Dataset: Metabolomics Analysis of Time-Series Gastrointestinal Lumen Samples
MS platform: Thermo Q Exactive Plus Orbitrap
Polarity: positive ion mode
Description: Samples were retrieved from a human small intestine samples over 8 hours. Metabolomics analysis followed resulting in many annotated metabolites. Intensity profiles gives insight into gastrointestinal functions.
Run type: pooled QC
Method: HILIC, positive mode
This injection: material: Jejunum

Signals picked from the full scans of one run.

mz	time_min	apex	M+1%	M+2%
147.077	6.08	4.0e5	-	-
362.241	6.08	2.6e5	-	-
452.278	6.08	2.4e5	-	-
310.177	6.08	1.7e6	14	-
430.296	6.08	1.4e6	29	-
528.264	6.08	9.4e5	25	-
102.128	6.08	9.1e5	-	-
196.097	6.08	7.5e5	15	-
140.071	6.08	7.5e5	5	-
88.112	6.08	7.4e5	-	-
323.172	6.08	5.5e5	17	-
309.157	6.08	5.2e5	18	-
369.119	6.08	4.7e5	-	-
287.101	6.08	3.6e5	-	-
461.200	6.08	2.5e5	-	-
545.291	6.08	2.5e5	33	-
696.418	6.09	2.2e6	35	-
370.151	6.09	1.9e6	19	-
701.374	6.09	1.3e6	41	-
355.285	6.09	6.5e5	-	-
208.097	6.09	5.7e5	-	-
724.450	6.09	4.3e5	42	8
392.133	6.09	4.1e5	15	-
113.108	6.09	3.8e5	-	-
263.238	6.09	2.9e5	-	-
717.347	6.09	2.4e5	-	-
259.148	6.10	4.5e5	-	-
168.102	6.10	4.0e5	-	-
480.279	6.10	3.0e5	15	-
415.292	6.11	4.0e5	-	-
492.188	6.11	3.0e5	38	-
588.362	6.11	2.8e5	-	-
182.068	6.11	2.6e5	-	-
77.039	6.12	1.6e6	9	-
235.120	6.12	1.1e6	13	-
88.112	6.12	7.6e5	-	-
214.151	6.12	3.8e5	-	-
414.177	6.12	3.6e5	-	-
694.403	6.12	2.6e5	-	-
72.081	6.12	2.4e5	-	-
228.098	6.13	8.0e5	13	-
455.189	6.13	4.0e5	-	-
484.292	6.13	4.0e5	33	-
286.152	6.13	3.2e5	-	-
282.146	6.13	2.6e5	-	-
391.101	6.13	2.4e5	-	-
466.317	6.14	1.0e6	30	7
511.376	6.14	3.7e5	26	-
218.187	6.14	2.2e5	-	-
161.092	6.15	8.3e5	-	-
254.103	6.15	3.1e5	-	-
547.342	6.16	1.3e6	33	-
88.112	6.16	6.8e5	-	-
530.316	6.16	5.6e5	34	-
257.187	6.16	3.9e5	17	-
512.305	6.16	3.1e5	-	-
494.295	6.16	2.3e5	-	-
144.066	6.16	2.3e5	-	-
533.327	6.16	1.3e6	33	-
111.092	6.16	8.3e5	-	-
516.300	6.16	5.9e5	25	-
498.290	6.16	3.5e5	26	-
275.092	6.17	4.9e5	-	-
376.235	6.17	4.5e5	24	-
340.164	6.17	4.4e5	20	-
314.093	6.17	3.3e5	9	-
334.213	6.18	3.0e5	-	-
423.203	6.18	2.7e5	25	-
273.145	6.18	2.6e5	-	-
625.178	6.19	2.4e5	-	-
122.097	6.20	2.4e6	-	-
102.128	6.20	8.9e5	-	-
111.092	6.20	8.6e5	-	-
106.087	6.20	5.1e5	-	-
86.097	6.20	3.0e5	-	-
309.182	6.20	2.3e5	-	-
101.079	6.21	4.9e5	-	-
244.097	6.21	2.7e5	-	-
105.045	6.21	2.4e5	-	-
414.301	6.22	1.0e6	32	-
342.240	6.22	1.0e6	22	-
303.240	6.22	1.0e6	11	-
214.102	6.22	9.8e5	-	-
265.178	6.22	9.0e5	-	-
267.169	6.22	6.5e5	-	-
489.366	6.22	6.0e5	20	-
289.224	6.22	5.7e5	12	-
235.129	6.22	5.2e5	-	-
86.097	6.22	4.7e5	-	-
420.188	6.22	4.1e5	-	-
611.346	6.22	3.5e5	36	-
482.312	6.22	3.0e5	-	-
61.295	6.22	2.2e5	-	-
102.128	6.23	9.3e5	-	-
83.061	6.24	1.9e6	-	-
140.071	6.24	1.1e6	17	-
214.150	6.24	5.6e5	-	-
435.261	6.24	3.2e5	-	-
199.108	6.24	2.5e5	-	-
160.097	6.24	1.5e6	8	-
118.086	6.24	1.0e6	-	-
139.123	6.24	6.6e5	-	-
113.108	6.24	5.4e5	-	-
214.035	6.24	5.3e5	-	-
224.129	6.24	5.2e5	-	-
780.431	6.24	5.1e5	50	-
120.081	6.24	2.8e5	-	-
72.081	6.24	2.2e5	-	-
730.465	6.25	1.2e6	46	14
504.273	6.25	8.2e5	27	-
654.351	6.25	6.4e5	-	-
489.302	6.25	4.0e5	-	-
257.186	6.25	2.2e5	-	-
214.029	6.26	3.1e5	-	-
171.117	6.27	4.0e5	-	-
467.504	6.27	3.9e5	-	-
145.101	6.28	7.1e5	-	-
117.070	6.28	5.6e5	-	-
227.144	6.28	5.3e5	-	-
199.149	6.28	5.3e5	-	-
93.070	6.28	4.2e5	-	-
167.086	6.28	4.2e5	-	-
133.101	6.28	3.8e5	-	-
497.359	6.28	3.7e5	-	-
319.243	6.28	3.6e5	-	-
79.054	6.28	3.6e5	-	-
107.823	6.28	3.1e5	-	-
103.071	6.28	2.5e5	-	-
112.327	6.28	2.5e5	-	-
337.253	6.28	2.4e6	31	-
120.833	6.28	1.9e6	-	-
116.828	6.28	1.8e6	-	-
112.074	6.28	1.7e6	-	-
141.070	6.28	1.4e6	13	-
115.054	6.28	1.3e6	-	-
107.572	6.28	1.2e6	-	-
120.836	6.28	1.2e6	-	-
116.830	6.28	1.1e6	-	-
112.077	6.28	1.0e6	-	-
119.086	6.28	1.0e6	-	-
157.101	6.28	1.0e6	-	-
155.086	6.28	9.5e5	-	-
159.117	6.28	8.0e5	-	-
169.102	6.28	8.0e5	-	-
179.086	6.28	7.9e5	-	-
107.574	6.28	7.8e5	-	-
131.086	6.28	7.4e5	-	-
165.070	6.28	6.9e5	-	-
121.084	6.28	6.3e5	-	-
156.094	6.28	4.6e5	-	-
112.325	6.28	4.2e5	-	-
117.079	6.28	3.6e5	-	-
121.087	6.28	2.7e5	-	-
103.054	6.28	2.6e5	-	-
95.086	6.28	2.4e5	-	-
128.062	6.29	2.2e6	8	-
209.133	6.29	1.2e6	-	-
143.086	6.29	1.2e6	-	-
129.070	6.29	1.1e6	-	-
142.078	6.29	9.6e5	-	-
183.117	6.29	6.8e5	-	-
153.070	6.29	6.4e5	-	-
81.070	6.29	2.8e5	-	-
103.069	6.29	2.8e5	-	-
185.133	6.29	2.6e5	-	-
116.062	6.29	2.3e5	-	-
213.164	6.29	2.3e5	-	-
536.326	6.30	2.4e6	10	-
133.329	6.30	1.8e6	-	-
133.332	6.30	1.1e6	-	-
133.580	6.30	4.4e5	-	-
133.583	6.30	3.5e5	-	-
304.179	6.30	6.0e5	-	-
574.354	6.30	4.9e5	-	-
533.100	6.30	3.9e5	-	-
479.287	6.30	2.6e5	-	-
747.383	6.31	6.1e5	-	-
561.358	6.32	1.0e6	35	-
95.049	6.32	5.9e5	-	-
560.338	6.32	3.8e5	-	-
304.182	6.32	3.0e5	-	-
528.264	6.32	2.8e5	-	-
196.134	6.32	2.5e5	-	-
229.119	6.33	7.3e5	-	-
102.128	6.33	7.1e5	-	-
415.292	6.33	5.4e5	-	-
288.124	6.33	2.2e5	-	-
330.239	6.34	6.5e5	-	-
275.092	6.34	2.2e5	-	-
744.481	6.35	2.0e6	38	11
60.045	6.35	8.9e5	-	-
531.311	6.35	5.4e5	-	-
77.039	6.36	1.7e6	10	-
488.299	6.36	1.6e6	28	-
605.400	6.36	4.0e5	41	-
342.240	6.36	3.0e5	-	-
214.071	6.36	3.0e5	-	-
375.224	6.36	2.8e5	-	-
151.097	6.36	2.7e5	-	-
61.040	6.36	2.5e5	-	-
293.161	6.36	2.3e5	-	-
214.102	6.36	1.1e6	-	-
265.178	6.36	8.2e5	-	-
139.084	6.36	7.3e5	-	-
504.273	6.36	5.9e5	-	-
137.071	6.36	5.9e5	-	-
97.084	6.36	4.3e5	-	-
483.254	6.36	3.9e5	-	-
210.113	6.36	2.9e5	-	-
141.087	6.37	1.6e6	6	-
139.123	6.37	8.3e5	-	-
369.119	6.37	3.1e5	-	-
96.076	6.37	2.7e5	-	-
122.097	6.38	2.2e6	9	-
83.061	6.38	1.8e6	-	-
318.182	6.38	1.4e6	13	-
118.086	6.38	1.3e6	-	-
783.491	6.38	4.5e5	-	-
449.338	6.39	8.2e5	27	-
433.245	6.39	5.7e5	-	-
60.064	6.39	4.0e5	-	-
116.082	6.39	3.6e5	-	-
79.021	6.39	2.5e5	-	-
427.293	6.39	8.4e5	24	-
88.112	6.39	6.6e5	-	-
450.322	6.39	4.6e5	41	-
454.293	6.39	3.7e5	31	-
173.140	6.39	3.7e5	-	-
481.328	6.40	1.0e6	23	-
530.279	6.40	7.0e5	35	-
423.748	6.40	5.1e5	72	-
446.291	6.40	4.3e5	39	-
500.288	6.40	3.0e5	-	-
780.430	6.40	2.5e5	-	-
137.046	6.41	1.4e6	-	-
509.360	6.41	8.3e5	-	-
214.146	6.41	6.3e5	-	-
263.103	6.41	4.5e5	-	-
389.219	6.41	2.7e5	-	-
846.488	6.41	2.2e5	-	-
102.128	6.42	1.0e6	-	-
214.036	6.42	4.7e5	-	-
122.097	6.43	2.0e6	-	-
269.089	6.43	1.0e6	10	-
60.056	6.43	4.9e5	-	-
519.311	6.43	3.3e5	-	-
759.289	6.44	2.3e6	43	15
781.271	6.44	5.0e5	46	-
144.982	6.45	1.5e6	6	-
521.094	6.45	3.2e5	-	-
326.147	6.45	2.6e5	-	-
177.055	6.45	2.3e5	-	-
263.143	6.47	1.3e6	10	-
464.284	6.47	5.3e5	31	-
482.295	6.47	3.3e5	41	-
441.224	6.47	2.5e5	13	-
77.039	6.47	1.6e6	-	-
597.289	6.47	1.5e6	34	9
83.061	6.47	1.5e6	-	-
113.108	6.47	8.6e5	-	-
118.086	6.48	1.4e6	-	-
207.139	6.48	8.0e5	14	-
146.981	6.48	6.9e5	-	-
564.303	6.48	4.9e5	30	-
414.177	6.48	3.5e5	28	-
387.202	6.48	2.9e5	-	-
519.245	6.48	2.6e5	-	-
76.076	6.48	2.5e5	-	-
495.380	6.48	2.4e5	-	-
88.112	6.49	6.3e5	-	-
101.079	6.49	4.5e5	-	-
541.227	6.49	3.7e5	37	-
350.208	6.49	3.3e5	24	-
754.451	6.50	2.1e6	49	12
214.034	6.50	6.2e5	13	-
222.113	6.50	3.6e5	9	-
464.302	6.50	2.2e5	-	-
218.139	6.51	1.7e6	11	-
122.097	6.51	1.6e6	-	-
60.045	6.51	6.5e5	-	-
77.039	6.52	1.6e6	6	-
313.086	6.53	6.2e5	17	-
574.214	6.53	2.8e5	29	-
232.097	6.53	2.7e5	-	-
358.144	6.54	9.2e5	16	-
489.185	6.54	2.5e5	35	-
328.224	6.55	1.1e6	17	-
464.193	6.55	4.4e5	30	-
407.240	6.55	3.1e5	22	-
502.325	6.55	2.4e5	-	-
118.066	6.55	2.5e6	-	-
77.039	6.55	1.6e6	6	-
135.102	6.55	9.0e5	5	-
212.093	6.55	8.1e5	9	-
548.297	6.55	3.8e5	28	-
80.050	6.55	2.5e5	-	-
336.138	6.56	8.9e5	28	-
261.091	6.57	1.2e6	10	-
182.082	6.57	6.3e5	5	-
306.149	6.57	5.7e5	14	-
114.092	6.57	4.2e5	-	-
524.300	6.57	3.8e5	-	-
439.292	6.57	3.7e5	31	-
431.385	6.57	3.4e5	-	-
343.264	6.58	2.8e5	-	-
304.166	6.59	1.8e6	16	-
122.097	6.59	1.4e6	-	-
77.039	6.60	1.4e6	-	-
83.061	6.60	1.4e6	6	-
212.075	6.60	2.2e5	-	-
522.284	6.60	2.2e5	-	-
581.367	6.61	1.3e6	32	7
60.045	6.61	6.2e5	-	-
603.349	6.61	2.4e5	39	-
214.149	6.61	5.6e5	-	-
584.344	6.61	5.6e5	33	-
248.092	6.61	5.0e5	-	-
180.102	6.61	4.1e5	-	-
498.284	6.61	3.7e5	29	-
224.129	6.61	3.5e5	-	-
128.107	6.61	3.1e5	-	-
144.102	6.62	1.1e6	9	-
164.129	6.62	2.4e5	-	-
139.123	6.63	1.2e6	-	-
630.422	6.63	4.1e5	45	-
77.039	6.64	1.5e6	-	-
113.108	6.64	1.4e6	-	-
101.079	6.64	4.6e5	-	-
598.322	6.64	3.8e5	35	-
214.071	6.64	2.5e5	-	-
258.109	6.64	2.5e5	-	-
576.341	6.64	9.4e5	35	11
601.336	6.64	3.0e5	-	-
167.074	6.64	2.3e5	-	-
88.112	6.65	6.2e5	-	-
152.057	6.66	1.9e6	6	-
83.061	6.66	1.2e6	-	-
268.105	6.66	1.0e6	11	-
145.134	6.66	7.6e5	-	-
290.087	6.66	3.1e5	-	-
168.102	6.66	3.0e5	-	-
252.035	6.67	5.9e5	-	-
442.267	6.67	4.1e5	26	-
146.118	6.67	3.0e5	-	-
274.017	6.67	2.8e5	-	-
209.104	6.67	2.2e5	-	-
118.066	6.68	2.0e6	-	-
665.379	6.68	5.0e5	42	-
72.081	6.68	4.1e5	-	-
95.049	6.68	4.4e5	8	-
114.092	6.69	4.3e5	-	-
194.082	6.69	3.1e5	-	-
573.305	6.70	3.7e5	-	-
555.294	6.70	3.5e5	-	-
122.097	6.71	1.1e6	-	-
150.113	6.71	8.6e5	7	-
413.277	6.71	6.3e5	23	-
237.088	6.71	5.6e5	13	-
336.193	6.71	3.4e5	-	-
542.291	6.71	2.7e5	-	-
374.277	6.71	2.3e5	-	-
316.224	6.71	6.9e5	18	-
435.259	6.72	4.1e5	25	-
406.114	6.73	2.6e5	-	-
102.128	6.74	1.5e6	-	-
60.045	6.74	5.0e5	-	-
230.187	6.74	9.4e5	11	-
75.100	6.74	6.9e5	-	-
171.113	6.75	2.8e5	-	-
77.039	6.76	1.5e6	7	-
88.112	6.76	6.1e5	-	-
496.328	6.77	6.4e5	23	-
302.208	6.77	4.9e5	18	-
324.190	6.77	2.5e5	-	-
113.108	6.78	1.8e6	-	-
265.155	6.78	2.3e6	12	-
75.100	6.78	8.6e5	-	-
329.150	6.78	5.5e5	22	-
304.166	6.78	2.6e5	-	-
118.087	6.79	1.9e6	-	-
83.061	6.79	9.2e5	-	-
450.177	6.79	5.0e5	30	-
253.153	6.80	4.7e5	-	-
289.224	6.80	2.7e5	-	-
160.134	6.80	1.6e6	10	-
275.209	6.80	3.2e5	-	-
83.061	6.82	8.2e5	-	-
679.385	6.82	7.1e5	37	-
368.161	6.82	4.1e5	23	-
117.139	6.82	2.6e5	-	-
504.208	6.82	2.3e5	18	-
259.148	6.83	8.0e5	16	-
174.113	6.83	2.3e5	-	-
95.049	6.84	4.6e5	-	-
214.109	6.84	2.8e5	-	-
257.227	6.84	2.2e5	-	-
118.065	6.85	2.2e6	-	-
414.176	6.85	9.8e5	-	-
511.375	6.85	8.9e5	31	-
399.177	6.85	8.4e5	-	-
